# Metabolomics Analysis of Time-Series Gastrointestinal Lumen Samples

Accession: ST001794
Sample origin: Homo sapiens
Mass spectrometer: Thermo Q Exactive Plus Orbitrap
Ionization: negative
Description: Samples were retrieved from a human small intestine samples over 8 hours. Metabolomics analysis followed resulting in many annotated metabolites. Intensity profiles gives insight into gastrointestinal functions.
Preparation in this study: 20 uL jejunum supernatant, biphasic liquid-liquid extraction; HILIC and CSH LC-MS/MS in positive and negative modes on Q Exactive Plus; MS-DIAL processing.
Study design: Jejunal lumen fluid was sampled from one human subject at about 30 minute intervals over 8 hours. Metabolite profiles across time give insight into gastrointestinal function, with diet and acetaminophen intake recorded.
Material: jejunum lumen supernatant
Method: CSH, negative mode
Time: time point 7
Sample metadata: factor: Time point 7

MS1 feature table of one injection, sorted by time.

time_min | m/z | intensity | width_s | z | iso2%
7.19 | 297.9967 | 1.5e5 | 5 | - | -
7.19 | 135.0340 | 2.6e5 | 2 | - | -
7.19 | 215.0814 | 1.2e5 | 3 | - | -
7.20 | 393.2836 | 2.3e5 | 8 | - | -
7.21 | 440.9964 | 1.1e5 | 4 | - | -
7.21 | 391.2723 | 8.4e4 | 22 | - | -
7.22 | 291.0427 | 9.9e4 | 3 | - | -
7.22 | 492.3610 | 1.5e5 | 3 | - | -
7.22 | 440.9477 | 9.9e4 | 2 | - | -
7.23 | 856.6861 | 1.5e5 | 4 | - | -
7.23 | 213.0189 | 1.5e5 | 4 | - | -
7.23 | 212.0961 | 2.9e5 | 4 | - | -
7.23 | 114.9347 | 1.1e5 | 1 | - | -
7.23 | 212.0449 | 1.8e5 | 5 | - | -
7.24 | 212.1343 | 6.6e5 | 3 | - | -
7.24 | 469.2643 | 1.8e5 | 14 | - | -
7.25 | 844.6866 | 2.0e5 | 4 | - | -
7.25 | 892.6636 | 1.3e5 | 5 | - | -
7.25 | 880.6625 | 1.2e5 | 4 | - | -
7.25 | 455.0123 | 1.1e5 | 9 | - | -
7.26 | 135.0342 | 2.2e5 | 4 | - | -
7.26 | 194.9874 | 9.2e4 | 12 | - | -
7.27 | 212.0993 | 2.1e5 | 11 | - | -
7.27 | 904.7080 | 1.1e5 | 3 | - | -
7.29 | 139.0055 | 3.5e5 | 9 | - | -
7.29 | 213.1355 | 1.5e5 | 6 | - | -
7.29 | 486.8985 | 1.2e5 | 5 | - | -
7.30 | 316.1032 | 1.6e5 | 4 | - | -
7.30 | 705.5516 | 1.1e5 | 1 | - | -
7.30 | 227.2007 | 1.0e5 | 5 | - | -
7.31 | 213.0198 | 1.7e5 | 21 | - | -
7.31 | 137.0260 | 1.4e5 | 2 | - | -
7.31 | 215.0812 | 1.1e5 | 3 | - | -
7.31 | 211.2261 | 2.7e5 | 5 | - | -
7.31 | 143.1062 | 2.6e5 | 16 | - | -
7.31 | 627.5581 | 2.1e5 | 5 | - | -
7.32 | 628.5617 | 1.7e5 | 1 | - | -
7.32 | 186.1125 | 8.0e4 | 4 | - | -
7.32 | 311.1677 | 1.8e5 | 4 | - | -
7.32 | 391.2763 | 8.7e4 | 4 | - | -
7.34 | 393.2945 | 1.9e5 | 6 | - | -
7.34 | 387.0251 | 1.7e5 | 13 | - | -
7.34 | 412.9169 | 1.1e5 | 1 | - | -
7.35 | 119.0234 | 9.9e4 | 4 | - | -
7.37 | 135.0342 | 2.7e5 | 13 | - | -
7.39 | 215.0810 | 8.7e4 | 4 | - | -
7.39 | 213.0888 | 1.8e5 | 6 | - | -
7.40 | 115.9191 | 1.4e5 | 2 | - | -
7.40 | 680.6183 | 2.0e5 | 3 | 1 | -
7.40 | 344.9782 | 1.3e5 | 4 | - | -
7.40 | 345.0143 | 1.1e5 | 3 | - | -
7.40 | 741.6434 | 1.0e5 | 3 | - | -
7.41 | 213.1329 | 1.6e5 | 6 | - | -
7.42 | 316.9833 | 1.3e5 | 4 | - | -
7.42 | 426.9806 | 1.2e5 | 3 | - | -
7.42 | 291.0431 | 1.1e5 | 4 | - | -
7.42 | 642.5578 | 1.1e5 | 3 | - | -
7.43 | 704.5948 | 1.8e5 | 3 | 1 | -
7.43 | 213.0222 | 1.4e5 | 5 | - | -
7.43 | 740.6397 | 1.4e5 | 2 | - | -
7.43 | 370.8673 | 1.1e5 | 13 | - | -
7.45 | 196.0237 | 1.4e5 | 3 | - | -
7.45 | 137.0258 | 1.3e5 | 3 | - | -
7.45 | 322.8930 | 9.9e4 | 4 | - | -
7.46 | 451.4506 | 5.9e5 | 5 | - | -
7.46 | 269.2479 | 1.1e5 | 2 | - | -
7.46 | 213.0146 | 8.5e4 | 7 | - | -
7.46 | 199.1693 | 1.4e5 | 3 | - | -
7.47 | 213.0888 | 1.7e5 | 3 | - | -
7.47 | 344.1345 | 1.3e5 | 5 | - | -
7.47 | 233.1540 | 1.0e5 | 3 | - | -
7.48 | 452.4541 | 2.2e5 | 4 | - | -
7.48 | 370.2427 | 1.2e5 | 4 | - | -
7.48 | 215.0808 | 1.0e5 | 4 | - | -
7.48 | 391.2729 | 1.0e5 | 19 | - | -
7.49 | 139.0054 | 4.5e5 | 3 | - | -
7.49 | 394.2616 | 1.4e5 | 4 | - | -
7.49 | 668.5746 | 1.1e5 | 3 | - | -
7.50 | 137.0259 | 1.2e5 | 3 | - | -
7.51 | 212.9264 | 3.3e5 | 5 | - | -
7.51 | 445.2200 | 2.1e5 | 8 | - | -
7.51 | 862.6532 | 2.0e5 | 3 | 1 | 32
7.51 | 414.8859 | 1.1e5 | 3 | - | -
7.51 | 211.2261 | 3.0e5 | 9 | - | -
7.51 | 886.6968 | 1.4e5 | 5 | - | -
7.52 | 447.2167 | 1.1e5 | 5 | - | -
7.53 | 188.9702 | 1.1e5 | 6 | - | -
7.53 | 887.6999 | 1.2e5 | 2 | - | -
7.54 | 873.6207 | 1.2e5 | 4 | - | -
7.55 | 148.1116 | 1.5e5 | 2 | - | -
7.55 | 305.0585 | 1.2e5 | 3 | - | -
7.55 | 227.2006 | 9.9e4 | 12 | - | -
7.55 | 374.8934 | 1.0e5 | 4 | - | -
7.55 | 871.6211 | 2.5e5 | 3 | 1 | -
7.55 | 895.6655 | 1.6e5 | 4 | 1 | -
7.55 | 212.1058 | 1.1e5 | 2 | - | -
7.56 | 215.0669 | 7.9e4 | 6 | - | -
7.56 | 334.1056 | 1.0e5 | 4 | - | -
7.57 | 316.9832 | 1.1e5 | 4 | - | -
7.58 | 135.0341 | 2.3e5 | 5 | - | -
